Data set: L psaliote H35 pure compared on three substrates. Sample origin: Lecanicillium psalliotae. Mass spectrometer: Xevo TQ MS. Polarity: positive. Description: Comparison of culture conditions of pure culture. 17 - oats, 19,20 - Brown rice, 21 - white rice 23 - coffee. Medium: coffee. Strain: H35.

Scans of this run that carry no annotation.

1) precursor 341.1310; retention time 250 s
m/z: 230.1194, 297.1115, 298.1119, 298.1403, 299.1237, 312.1199, 323.1302, 324.1269, 325.1458, 326.1315
abundance: 42, 66, 100, 59, 46, 43, 44, 70, 73, 56

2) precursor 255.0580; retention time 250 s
m/z: 212.0695, 213.0929, 214.0891, 226.0871, 227.1043, 228.0995, 238.0868, 240.0732, 240.1018, 255.0543
abundance: 47, 71, 55, 66, 58, 68, 79, 94, 69, 100

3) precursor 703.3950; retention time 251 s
m/z: 657.2761, 674.3442, 685.2488, 686.2968, 686.3725, 687.2142, 687.2572, 688.2405, 688.2986, 703.3981
abundance: 4, 4, 10, 4, 8, 4, 3, 7, 3, 100

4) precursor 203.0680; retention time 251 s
m/z: 132.0793, 160.1068, 162.0516, 164.0506, 164.0621, 174.0941, 177.0559, 186.0555, 188.0670, 189.0697
abundance: 15, 14, 19, 17, 100, 43, 34, 15, 17, 15

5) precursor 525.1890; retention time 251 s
m/z: 482.2259, 496.2557, 506.1913, 507.1809, 507.2347, 508.1790, 509.1990, 510.1732, 510.2228, 525.1957
abundance: 11, 11, 11, 11, 23, 14, 19, 15, 11, 100

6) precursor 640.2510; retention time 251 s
m/z: 429.2241, 583.2155, 598.1672, 621.3524, 622.2433, 623.2229, 623.2901, 624.2646, 625.2545, 640.2453
abundance: 15, 11, 10, 10, 13, 15, 14, 12, 15, 100

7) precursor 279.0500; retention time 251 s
m/z: 201.0462, 202.0496, 254.1201, 279.0493
abundance: 100, 16, 11, 8

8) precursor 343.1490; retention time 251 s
m/z: 232.0931, 301.1148, 302.1237, 317.1877, 325.1735, 325.1893, 326.1081, 326.1410, 326.1880, 327.1118
abundance: 31, 30, 42, 50, 100, 43, 30, 38, 44, 45

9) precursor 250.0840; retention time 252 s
m/z: 209.1030, 221.1331, 224.1094, 225.0947, 233.1000, 234.0705, 234.1015, 235.1023, 236.0809, 250.0852
abundance: 9, 6, 6, 8, 10, 6, 10, 6, 10, 100

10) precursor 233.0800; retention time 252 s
m/z: 187.1223, 191.1103, 191.1239, 192.0921, 195.0871, 204.0855, 215.1185, 217.0918, 219.0844, 220.0847
abundance: 23, 17, 15, 15, 100, 16, 62, 26, 16, 22

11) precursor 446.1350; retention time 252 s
m/z: 152.0707, 388.1687, 399.2325, 402.1696, 407.1829, 427.2080, 428.1568, 430.1683, 431.1345, 446.1401
abundance: 23, 20, 38, 21, 67, 21, 37, 38, 20, 100

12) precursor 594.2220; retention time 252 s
m/z: 459.1544, 575.2465, 576.1917, 576.2301, 577.1957, 577.2627, 578.1795, 578.2189, 579.2268, 579.2968
abundance: 30, 28, 100, 41, 45, 28, 47, 54, 32, 31

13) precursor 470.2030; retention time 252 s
m/z: 406.1985, 427.1576, 427.1782, 429.1841, 452.1684, 452.2112, 453.1938, 454.1342, 454.1660, 455.1638
abundance: 51, 54, 46, 45, 66, 100, 43, 50, 61, 63

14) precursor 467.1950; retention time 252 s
m/z: 406.2017, 424.2092, 426.1443, 439.2231, 440.1909, 440.2238, 450.2089, 452.1537, 452.1988, 467.1942
abundance: 31, 18, 13, 89, 11, 37, 11, 21, 37, 100

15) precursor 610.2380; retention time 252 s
m/z: 451.2007, 568.1974, 591.3415, 592.2041, 592.2587, 594.1929, 594.2558, 595.2011, 595.2415, 610.2447
abundance: 7, 7, 8, 9, 9, 7, 10, 12, 9, 100

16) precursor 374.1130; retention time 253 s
m/z: 239.1038, 245.1075, 245.1983, 271.1225, 283.0950, 284.0992, 299.1184, 328.1445, 329.1519, 358.1490
abundance: 12, 24, 14, 32, 100, 21, 14, 55, 10, 10

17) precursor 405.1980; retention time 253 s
m/z: 235.1798, 246.1492, 263.1765, 361.1539, 386.1323, 387.1389, 388.1089, 389.1441, 390.1348, 390.1657
abundance: 86, 91, 52, 50, 70, 57, 64, 100, 84, 60

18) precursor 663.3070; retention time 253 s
m/z: 182.1153, 442.2403, 504.2131, 644.2456, 645.2464, 646.2534, 647.1923, 647.2316, 648.2354, 663.3040
abundance: 37, 71, 32, 28, 37, 39, 36, 33, 52, 100

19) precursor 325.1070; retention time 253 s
m/z: 215.1140, 216.1066, 285.1052, 296.1327, 306.1133, 309.0866, 309.1336, 310.1104, 310.1393, 325.1079
abundance: 12, 11, 20, 14, 11, 15, 14, 13, 16, 100

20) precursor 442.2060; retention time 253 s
m/z: 329.1452, 396.2095, 398.1479, 398.2234, 400.1621, 401.1637, 416.2140, 426.1310, 426.1746, 427.1202
abundance: 78, 53, 48, 46, 48, 60, 100, 75, 59, 54

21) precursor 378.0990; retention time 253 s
m/z: 140.1063, 335.1374, 336.1203, 359.1400, 360.1196, 360.1595, 362.1397, 362.1709, 364.1163, 378.0951
abundance: 32, 31, 53, 39, 32, 41, 64, 57, 29, 100

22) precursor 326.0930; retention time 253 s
m/z: 203.0716, 281.1165, 282.1097, 285.0985, 287.0759, 297.1222, 297.1978, 310.1072, 310.1510, 311.1166
abundance: 42, 38, 37, 100, 38, 36, 44, 66, 35, 70

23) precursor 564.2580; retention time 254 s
m/z: 415.1367, 523.1904, 545.2118, 546.1597, 546.2156, 546.2524, 547.2089, 548.1797, 548.2255, 548.2634
abundance: 60, 60, 59, 100, 70, 60, 61, 75, 81, 85

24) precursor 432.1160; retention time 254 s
m/z: 136.0632, 359.2286, 388.1559, 393.1598, 405.2354, 406.2428, 414.1303, 415.1462, 416.1461, 417.1870
abundance: 17, 17, 17, 16, 100, 34, 21, 21, 28, 17

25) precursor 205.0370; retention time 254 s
m/z: 162.0893, 164.0609, 166.0678, 179.0739, 180.0832, 189.0780, 190.0628, 190.0804, 203.0834, 205.0380
abundance: 21, 100, 19, 18, 30, 22, 18, 22, 18, 45

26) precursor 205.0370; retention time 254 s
m/z: 160.0733, 162.0888, 164.0628, 167.0638, 178.0769, 186.0917, 188.1080, 189.0586, 192.0940, 205.0394
abundance: 29, 25, 100, 22, 17, 19, 31, 23, 20, 32

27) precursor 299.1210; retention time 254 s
m/z: 178.0854, 235.1109, 237.1262, 242.1206, 253.1220, 253.1944, 255.1335, 281.1526, 282.0792, 283.1052
abundance: 56, 53, 68, 32, 62, 70, 35, 100, 31, 30

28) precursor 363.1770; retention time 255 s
m/z: 207.1481, 230.0812, 322.1064, 344.1286, 345.1584, 346.1084, 346.1458, 347.1017, 348.1259, 363.1819
abundance: 28, 32, 23, 23, 29, 35, 23, 27, 31, 100

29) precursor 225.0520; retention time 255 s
m/z: 97.9672, 196.1004, 197.0588, 197.1075, 198.0903, 208.0727, 209.0996, 210.0539, 210.0922, 225.0530
abundance: 47, 37, 33, 87, 36, 32, 33, 51, 31, 100

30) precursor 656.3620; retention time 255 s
m/z: 70.0655, 229.1531, 230.1539, 281.1518, 402.3397, 637.2817, 639.2274, 639.2799, 640.3530, 656.3621
abundance: 21, 100, 16, 17, 71, 20, 20, 23, 22, 47

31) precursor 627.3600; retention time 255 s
m/z: 586.1735, 609.2086, 609.2712, 609.3514, 610.2385, 610.3624, 611.2355, 611.2963, 612.2121, 627.3633
abundance: 5, 5, 5, 9, 10, 4, 5, 8, 6, 100

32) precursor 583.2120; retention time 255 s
m/z: 538.1797, 552.1828, 564.1755, 565.2093, 566.2144, 566.2634, 567.1760, 567.2135, 568.2156, 583.2102
abundance: 12, 12, 12, 15, 22, 16, 13, 19, 20, 100

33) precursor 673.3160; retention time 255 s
m/z: 592.2141, 624.2755, 628.2554, 630.2905, 634.2062, 654.1934, 655.2196, 656.2251, 656.2710, 658.2421
abundance: 44, 50, 54, 41, 60, 43, 69, 62, 100, 69

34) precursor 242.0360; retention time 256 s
m/z: 186.0926, 199.0771, 213.0840, 213.1040, 214.0834, 215.1167, 224.0703, 226.0542, 227.0614, 227.0846
abundance: 52, 21, 32, 21, 100, 34, 24, 22, 21, 30

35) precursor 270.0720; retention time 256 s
m/z: 166.1568, 167.1180, 199.0843, 227.0946, 228.0999, 241.1690, 242.1141, 254.1155, 258.1352, 270.0713
abundance: 25, 81, 28, 36, 61, 54, 28, 33, 56, 100

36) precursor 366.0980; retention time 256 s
m/z: 153.1022, 207.1483, 310.1418, 322.1486, 323.1224, 324.1270, 327.1607, 348.1270, 350.1415, 366.0932
abundance: 85, 58, 56, 80, 57, 100, 80, 53, 93, 82

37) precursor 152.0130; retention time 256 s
m/z: 113.9612, 114.0498
abundance: 100, 70

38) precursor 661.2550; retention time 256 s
m/z: 544.2051, 620.2321, 643.1668, 643.2671, 644.2507, 644.3282, 645.1888, 645.2634, 646.2156, 661.2607
abundance: 9, 16, 11, 17, 14, 9, 11, 16, 21, 100

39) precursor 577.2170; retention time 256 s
m/z: 418.2628, 432.2470, 464.2715, 545.3298, 546.3350, 559.2422, 560.2255, 562.1829, 562.2363, 577.2152
abundance: 8, 12, 9, 100, 29, 8, 13, 12, 11, 50

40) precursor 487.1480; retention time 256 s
m/z: 340.1654, 442.2050, 443.1559, 469.1735, 470.1576, 470.1992, 471.1588, 472.1661, 472.2174, 487.1510
abundance: 55, 18, 15, 27, 20, 23, 19, 15, 25, 100

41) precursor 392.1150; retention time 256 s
m/z: 280.1337, 293.1459, 349.1105, 349.1534, 351.1608, 364.1202, 375.1286, 375.1610, 376.1594, 392.1107
abundance: 10, 8, 7, 10, 8, 10, 9, 8, 9, 100

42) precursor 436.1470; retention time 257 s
m/z: 355.0977, 357.1153, 393.1692, 417.1639, 418.1322, 418.1581, 419.1671, 420.1714, 421.1902, 436.1431
abundance: 13, 26, 13, 15, 17, 17, 19, 14, 16, 100

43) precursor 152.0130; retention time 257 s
m/z: 113.9637, 114.0462, 127.0571, 128.0477
abundance: 90, 75, 100, 80

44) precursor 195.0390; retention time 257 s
m/z: 110.0724, 138.0667, 139.0699
abundance: 10, 100, 9

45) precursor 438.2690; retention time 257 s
m/z: 246.1474, 280.0966, 357.1129, 381.1767, 393.2198, 394.2238, 420.1435, 421.1642, 422.1593, 423.1385
abundance: 49, 37, 100, 32, 43, 36, 84, 30, 59, 37

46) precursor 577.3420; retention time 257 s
m/z: 464.2718, 545.3309, 546.3205, 546.3419, 549.2785, 558.1994, 559.2230, 560.1898, 561.2015, 562.1944
abundance: 16, 100, 14, 12, 12, 11, 9, 12, 13, 15

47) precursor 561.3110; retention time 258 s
m/z: 297.1170, 402.2378, 403.2296, 448.2422, 449.2449, 529.3560, 543.2368, 544.2034, 544.2623, 545.2216
abundance: 10, 20, 10, 100, 26, 13, 16, 15, 17, 12

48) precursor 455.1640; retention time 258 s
m/z: 280.1400, 307.1201, 368.1044, 410.1908, 414.1712, 415.1219, 427.1970, 437.1761, 440.2279, 455.1657
abundance: 12, 9, 16, 12, 16, 28, 10, 11, 9, 100

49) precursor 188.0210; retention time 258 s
m/z: 145.0791, 147.0636, 150.0471, 151.0514, 159.0875, 160.0768, 161.0593, 170.0586, 172.0996, 173.0718
abundance: 37, 32, 32, 100, 61, 25, 45, 27, 26, 34

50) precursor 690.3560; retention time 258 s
m/z: 648.2446, 658.2487, 671.2653, 672.2321, 672.2949, 673.2840, 674.1805, 674.2888, 675.2302, 675.2742
abundance: 46, 41, 56, 100, 49, 63, 43, 40, 45, 91

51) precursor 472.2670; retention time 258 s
m/z: 176.0704, 203.0766, 215.1181, 428.1603, 431.1648, 432.1704, 455.1454, 455.2044, 456.1443, 456.1990
abundance: 87, 65, 89, 87, 71, 81, 72, 67, 100, 71

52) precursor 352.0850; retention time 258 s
m/z: 310.1401, 311.2029, 314.1331, 325.1462, 333.1146, 334.1006, 335.1344, 335.1728, 336.1234, 337.1548
abundance: 46, 100, 59, 62, 46, 48, 63, 65, 68, 62

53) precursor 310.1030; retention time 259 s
m/z: 91.0554, 122.0591, 157.1014, 171.1162, 186.1384, 199.1488, 200.1072, 201.1102, 293.1903, 310.1005
abundance: 9, 4, 5, 8, 8, 8, 100, 19, 10, 26

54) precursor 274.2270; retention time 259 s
m/z: 166.1224, 231.0997, 234.1019, 235.1081, 247.1017, 249.0933, 250.1187, 256.0696, 257.1230, 259.1399
abundance: 100, 21, 29, 24, 29, 19, 19, 27, 22, 36

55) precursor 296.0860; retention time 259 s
m/z: 253.1222, 253.1926, 255.1057, 267.1560, 268.0955, 268.1324, 269.1270, 278.1175, 279.1060, 281.1894
abundance: 20, 100, 30, 18, 21, 18, 20, 20, 21, 17

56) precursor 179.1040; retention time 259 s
m/z: 96.9612, 98.9622, 100.9563, 139.0551, 139.9876, 140.0490, 141.9839, 152.0619, 165.0705, 166.0789
abundance: 40, 100, 20, 15, 51, 23, 15, 9, 12, 10

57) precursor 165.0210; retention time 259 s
m/z: 127.0534, 141.0716, 145.0658, 152.0655, 153.0681
abundance: 100, 30, 33, 72, 33

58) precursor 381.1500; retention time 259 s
m/z: 188.0720, 245.1268, 335.1345, 337.1522, 353.1856, 354.1844, 363.1265, 364.1458, 365.1501, 366.1385
abundance: 27, 26, 23, 16, 100, 18, 21, 19, 22, 17

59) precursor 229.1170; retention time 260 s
m/z: 172.0758, 185.0891, 186.0911, 188.0632, 200.1015, 201.0528, 202.0829, 211.0838, 214.0892, 215.0988
abundance: 55, 49, 49, 100, 77, 44, 52, 62, 68, 55

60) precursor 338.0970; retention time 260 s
m/z: 291.1085, 296.1341, 309.0996, 319.1035, 320.1196, 321.1231, 322.1072, 323.1328, 323.2033, 338.0987
abundance: 53, 31, 25, 24, 30, 33, 37, 28, 27, 100

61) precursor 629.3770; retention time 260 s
m/z: 163.0403, 329.2159, 372.2886, 593.3618, 601.2553, 611.3704, 629.3834
abundance: 1, 1, 1, 1, 1, 1, 100

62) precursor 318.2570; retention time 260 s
m/z: 256.2635, 275.1781, 276.1034, 278.0820, 279.0941, 289.1432, 290.1231, 291.1084, 292.1014, 304.1089
abundance: 100, 16, 13, 16, 14, 13, 17, 15, 13, 15

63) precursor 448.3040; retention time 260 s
m/z: 222.1672, 289.2338, 289.2484, 290.2492, 308.1625, 334.2541, 335.2513, 336.2513, 430.1661, 432.1430
abundance: 20, 14, 36, 10, 34, 14, 100, 25, 13, 13

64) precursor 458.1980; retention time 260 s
m/z: 308.1173, 311.1423, 325.1736, 377.1096, 415.1650, 417.1602, 439.2237, 440.1348, 442.1309, 442.1717
abundance: 36, 100, 58, 40, 57, 46, 43, 47, 49, 79

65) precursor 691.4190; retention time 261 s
m/z: 326.1419, 345.2021, 559.3047, 644.2643, 648.3200, 672.2507, 673.2229, 674.2632, 675.2458, 691.4205
abundance: 5, 12, 6, 6, 7, 8, 8, 11, 9, 100

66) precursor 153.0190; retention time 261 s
m/z: 113.9632, 115.0540, 129.0708, 151.0541
abundance: 79, 100, 42, 67

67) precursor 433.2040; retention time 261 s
m/z: 137.0600, 281.1232, 282.1350, 353.1175, 400.1151, 404.2165, 405.2351, 414.1681, 417.1439, 418.1694
abundance: 73, 58, 50, 73, 50, 70, 60, 100, 85, 56

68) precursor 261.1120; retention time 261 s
m/z: 137.0660, 204.0761, 206.0864, 218.1107, 219.1119, 244.0969, 246.1146, 247.1120, 248.1043, 261.1109
abundance: 18, 15, 26, 16, 24, 28, 31, 15, 14, 100

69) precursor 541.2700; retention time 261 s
m/z: 244.0949, 482.1600, 500.2404, 523.1663, 523.2121, 524.2050, 525.1578, 525.2428, 526.2236, 541.2681
abundance: 16, 15, 23, 14, 25, 13, 13, 23, 15, 100

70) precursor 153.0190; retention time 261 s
m/z: 72.9382, 113.9651, 114.0468, 115.0522, 128.0571, 129.0717, 136.0421, 141.0588, 141.0686, 149.1199
abundance: 22, 80, 65, 100, 38, 47, 36, 29, 30, 36

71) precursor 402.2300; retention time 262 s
m/z: 359.1350, 360.2372, 360.2611, 361.2277, 361.2529, 362.1349, 384.2514, 385.1542, 386.1090, 387.1774
abundance: 47, 42, 100, 51, 68, 65, 86, 44, 42, 44

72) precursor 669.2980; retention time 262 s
m/z: 621.2708, 639.2974, 650.2585, 650.2993, 651.2532, 651.2949, 652.2620, 653.2517, 654.2339, 669.2942
abundance: 1, 2, 2, 1, 1, 3, 2, 2, 2, 100

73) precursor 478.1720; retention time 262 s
m/z: 342.1414, 432.2560, 433.1581, 450.2039, 451.2101, 452.2140, 460.2095, 461.1737, 462.1815, 478.1678
abundance: 10, 7, 7, 100, 31, 14, 6, 9, 14, 61

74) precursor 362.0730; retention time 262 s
m/z: 139.0865, 179.1548, 207.1475, 235.1447, 319.1044, 320.1337, 321.0772, 321.1461, 346.1408, 347.1335
abundance: 100, 28, 98, 46, 21, 22, 21, 21, 31, 23

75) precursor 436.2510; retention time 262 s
m/z: 246.1497, 393.2139, 394.1717, 395.2251, 398.1442, 405.2397, 418.1641, 419.1682, 420.1775, 421.2184
abundance: 100, 27, 43, 27, 27, 36, 72, 68, 34, 28

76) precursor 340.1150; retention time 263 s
m/z: 214.0924, 245.1289, 296.1327, 297.1254, 297.1558, 301.0807, 321.1218, 322.1110, 323.1396, 324.1290
abundance: 62, 100, 91, 72, 70, 82, 73, 71, 63, 80

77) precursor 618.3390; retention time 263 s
m/z: 505.2619, 506.2711, 558.2647, 599.2754, 600.2487, 601.2068, 601.2444, 602.1879, 603.2411, 618.3469
abundance: 13, 2, 2, 3, 4, 2, 2, 2, 2, 100

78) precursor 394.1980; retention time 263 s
m/z: 326.2115, 356.2220, 357.2243, 394.2019
abundance: 8, 100, 8, 11

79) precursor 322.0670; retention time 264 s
m/z: 237.1011, 278.1187, 280.0931, 282.1119, 285.1040, 294.0770, 294.1122, 307.0892, 307.1071, 307.1362
abundance: 71, 68, 77, 81, 72, 67, 69, 88, 74, 100

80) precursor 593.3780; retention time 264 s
m/z: 480.3098, 548.2445, 564.2383, 575.1910, 575.2560, 576.2137, 576.2820, 577.1831, 578.2325, 593.3835
abundance: 6, 4, 4, 6, 4, 6, 4, 8, 6, 100

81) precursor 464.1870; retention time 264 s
m/z: 246.1524, 417.2596, 422.1604, 425.1656, 439.2232, 446.1528, 446.1992, 447.1671, 448.1523, 448.1711
abundance: 10, 21, 14, 8, 100, 8, 15, 13, 8, 8

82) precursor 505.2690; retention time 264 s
m/z: 247.1420, 346.2075, 392.2157, 393.2231, 476.2216, 477.2392, 488.2012, 489.1607, 489.1864, 490.1905
abundance: 21, 26, 100, 23, 39, 17, 30, 18, 28, 19

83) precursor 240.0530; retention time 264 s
m/z: 173.0701, 184.0807, 196.0773, 198.0957, 201.0974, 212.1038, 213.0946, 214.0868, 224.0712, 226.0867
abundance: 90, 46, 37, 45, 39, 100, 37, 48, 54, 89

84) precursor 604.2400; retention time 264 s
m/z: 494.2324, 558.2020, 563.1652, 578.2167, 585.2170, 585.2902, 586.2610, 587.2299, 589.2048, 589.2406
abundance: 77, 65, 49, 55, 52, 66, 67, 100, 50, 53

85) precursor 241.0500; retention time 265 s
m/z: 173.0710, 175.0820, 187.0869, 197.0696, 212.0842, 213.0802, 213.1015, 215.1152, 223.0794, 226.0879
abundance: 100, 50, 50, 36, 36, 28, 46, 36, 34, 90

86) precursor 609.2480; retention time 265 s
m/z: 297.1835, 495.2168, 562.2645, 583.2643, 590.2401, 591.2916, 591.3341, 592.2630, 594.2155, 594.2529
abundance: 100, 50, 55, 92, 63, 74, 51, 58, 87, 83

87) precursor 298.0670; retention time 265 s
m/z: 253.1960, 256.0966, 257.1229, 257.9933, 269.1292, 270.1133, 279.1722, 280.1295, 281.0907, 281.1787
abundance: 100, 33, 33, 29, 40, 40, 42, 28, 46, 31

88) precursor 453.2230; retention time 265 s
m/z: 137.0600, 373.1353, 412.1519, 414.1713, 425.2144, 434.2147, 435.1947, 435.2542, 436.1720, 437.2326
abundance: 100, 24, 27, 64, 34, 22, 26, 83, 30, 60

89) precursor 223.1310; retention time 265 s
m/z: 97.9683, 167.0871, 168.0816, 182.0864, 195.0821, 195.0986, 196.0906, 196.1032, 197.1011, 208.0879
abundance: 96, 54, 65, 94, 85, 68, 90, 100, 65, 58

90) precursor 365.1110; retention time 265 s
m/z: 269.0934, 296.0895, 323.1331, 323.1838, 324.0844, 324.1190, 326.1337, 347.1257, 350.1379, 365.1081
abundance: 18, 17, 24, 17, 19, 25, 18, 26, 22, 100

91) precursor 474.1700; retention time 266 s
m/z: 231.1128, 326.1486, 327.1702, 363.1886, 432.1832, 456.1688, 457.1827, 458.1252, 458.2042, 459.1469
abundance: 78, 100, 36, 65, 40, 37, 51, 36, 77, 37

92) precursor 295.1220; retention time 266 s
m/z: 217.0972, 249.1633, 251.1751, 253.1183, 255.0913, 256.0968, 266.1189, 267.1734, 269.1618, 277.1626
abundance: 28, 25, 100, 27, 40, 34, 23, 29, 43, 22

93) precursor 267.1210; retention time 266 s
m/z: 130.0654, 221.1322, 223.0695, 239.1148, 240.1034, 242.1106, 251.0741, 252.0664, 252.0975, 253.0779
abundance: 54, 70, 53, 54, 80, 51, 58, 81, 87, 100

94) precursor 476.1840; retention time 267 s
m/z: 231.1129, 308.1642, 326.1507, 327.1561, 365.2042, 394.1768, 438.1738, 450.2027, 451.2033, 459.1648
abundance: 13, 44, 87, 25, 17, 15, 15, 100, 41, 16

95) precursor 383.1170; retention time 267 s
m/z: 86.0959, 141.1036, 157.0965, 169.0955, 225.1601, 226.1646, 355.1519, 365.1202, 366.1300, 366.1664
abundance: 7, 11, 83, 9, 100, 16, 10, 6, 7, 6

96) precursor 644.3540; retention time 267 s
m/z: 599.3026, 600.2801, 604.2495, 625.2701, 626.2496, 627.2189, 627.2734, 628.2588, 629.2413, 644.3564
abundance: 5, 8, 5, 6, 5, 9, 9, 7, 7, 100

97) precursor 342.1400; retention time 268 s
m/z: 200.1437, 201.1459, 297.1591, 325.1537
abundance: 100, 14, 10, 11

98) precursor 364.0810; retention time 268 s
m/z: 207.1491, 235.1453, 254.0816, 255.0869, 322.1085, 322.1439, 335.1711, 347.1349, 348.1462, 350.1736
abundance: 18, 17, 100, 19, 19, 16, 16, 16, 17, 18

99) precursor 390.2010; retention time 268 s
m/z: 332.1299, 347.1414, 349.1448, 351.1552, 359.2216, 362.1463, 372.1202, 374.1394, 375.1567, 390.2068
abundance: 23, 21, 22, 26, 72, 24, 28, 22, 21, 100

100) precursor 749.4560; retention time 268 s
m/z: 590.3550, 618.3491, 636.3580, 637.3621, 705.4162, 731.4391, 732.4371
abundance: 14, 10, 100, 26, 13, 9, 11

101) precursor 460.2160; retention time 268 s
m/z: 414.2418, 415.1802, 415.2457, 416.1931, 420.2160, 441.1653, 442.1749, 444.1727, 445.1840, 460.2095
abundance: 100, 28, 52, 64, 55, 31, 28, 32, 35, 99

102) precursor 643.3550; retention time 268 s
m/z: 295.1650, 432.2148, 601.2607, 607.3454, 624.2682, 625.2568, 625.3532, 626.3493, 627.2663, 643.3575
abundance: 11, 5, 5, 6, 5, 7, 17, 11, 5, 100

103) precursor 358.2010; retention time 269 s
m/z: 174.1153, 175.1175, 231.1856, 244.1933, 245.1998, 246.2054, 288.1827, 289.1841, 331.2018, 344.2421
abundance: 44, 5, 7, 45, 100, 19, 35, 10, 12, 9

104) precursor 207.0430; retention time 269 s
m/z: 165.0663, 166.0704, 167.0622, 169.0782, 179.0716, 180.0812, 181.0605, 181.0996, 192.0944, 205.0730
abundance: 68, 99, 59, 57, 57, 89, 70, 79, 60, 100

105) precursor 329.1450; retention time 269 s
m/z: 138.1275, 181.1336, 182.1368, 184.1371, 283.1749, 285.1952, 286.1989, 291.0888, 311.0935, 311.1734
abundance: 66, 100, 10, 6, 11, 92, 18, 8, 8, 13

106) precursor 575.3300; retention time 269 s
m/z: 416.2521, 444.2400, 462.2568, 463.2578, 534.2295, 557.1973, 557.2906, 558.1929, 558.2285, 558.2704
abundance: 16, 8, 100, 34, 7, 7, 9, 8, 11, 8

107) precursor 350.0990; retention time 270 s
m/z: 191.1527, 293.1189, 305.1348, 308.1246, 310.1399, 322.1520, 333.1272, 334.1069, 336.1227, 350.1033
abundance: 17, 20, 19, 29, 26, 13, 16, 27, 19, 100

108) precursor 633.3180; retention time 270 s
m/z: 135.0441, 145.0306, 163.0383, 216.1198, 383.2546, 419.2317, 615.2440, 616.1763, 616.3015, 617.2655
abundance: 18, 24, 100, 32, 18, 30, 17, 16, 17, 17

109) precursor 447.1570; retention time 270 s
m/z: 259.1396, 259.1512, 312.1771, 319.2013, 327.1989, 405.1305, 428.1982, 429.1542, 430.1645, 447.1566
abundance: 11, 11, 12, 13, 10, 12, 10, 10, 18, 100

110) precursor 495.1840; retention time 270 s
m/z: 412.1815, 413.1764, 414.1725, 415.1744, 416.1739, 432.1844, 433.1852, 495.1864
abundance: 4, 5, 100, 28, 9, 12, 5, 15

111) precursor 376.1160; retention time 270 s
m/z: 153.1024, 221.1640, 249.1593, 310.1081, 332.1360, 333.1175, 337.1135, 358.1518, 360.1367, 376.1130
abundance: 55, 24, 20, 15, 15, 14, 21, 14, 15, 100

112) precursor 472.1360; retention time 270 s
m/z: 389.1916, 430.1571, 431.1451, 431.1864, 431.2222, 432.1912, 454.1678, 455.1509, 456.1846, 472.1391
abundance: 20, 17, 17, 30, 19, 20, 39, 19, 23, 100

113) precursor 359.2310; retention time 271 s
m/z: 174.1158, 244.1925, 245.2011, 246.2049, 288.1836, 320.0891, 321.1044, 322.1006, 331.1992, 344.2465
abundance: 43, 37, 100, 13, 45, 31, 10, 41, 16, 15

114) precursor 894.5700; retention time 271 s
m/z: 747.4628, 748.4594
abundance: 100, 38

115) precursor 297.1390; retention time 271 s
m/z: 147.0806, 237.0990, 237.1210, 252.1791, 256.1299, 268.0959, 270.1092, 278.0811, 279.1753, 281.1579
abundance: 26, 24, 29, 25, 22, 21, 23, 35, 100, 23

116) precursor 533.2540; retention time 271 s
m/z: 423.1466, 490.1597, 492.2520, 493.1568, 502.2581, 515.2078, 516.2018, 516.2760, 517.2083, 533.2617
abundance: 14, 16, 14, 15, 44, 33, 15, 13, 16, 100

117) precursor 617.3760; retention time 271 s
m/z: 304.1664, 598.1690, 598.2898, 598.3373, 599.2366, 599.2966, 600.2026, 600.3027, 600.3728, 617.3790
abundance: 9, 5, 6, 5, 7, 5, 6, 5, 5, 100

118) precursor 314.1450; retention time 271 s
m/z: 239.1440, 240.1501, 265.1612, 266.1611, 271.1445, 271.1788, 283.1693, 295.1683, 296.1751, 299.1643
abundance: 100, 20, 65, 23, 31, 21, 73, 19, 47, 19
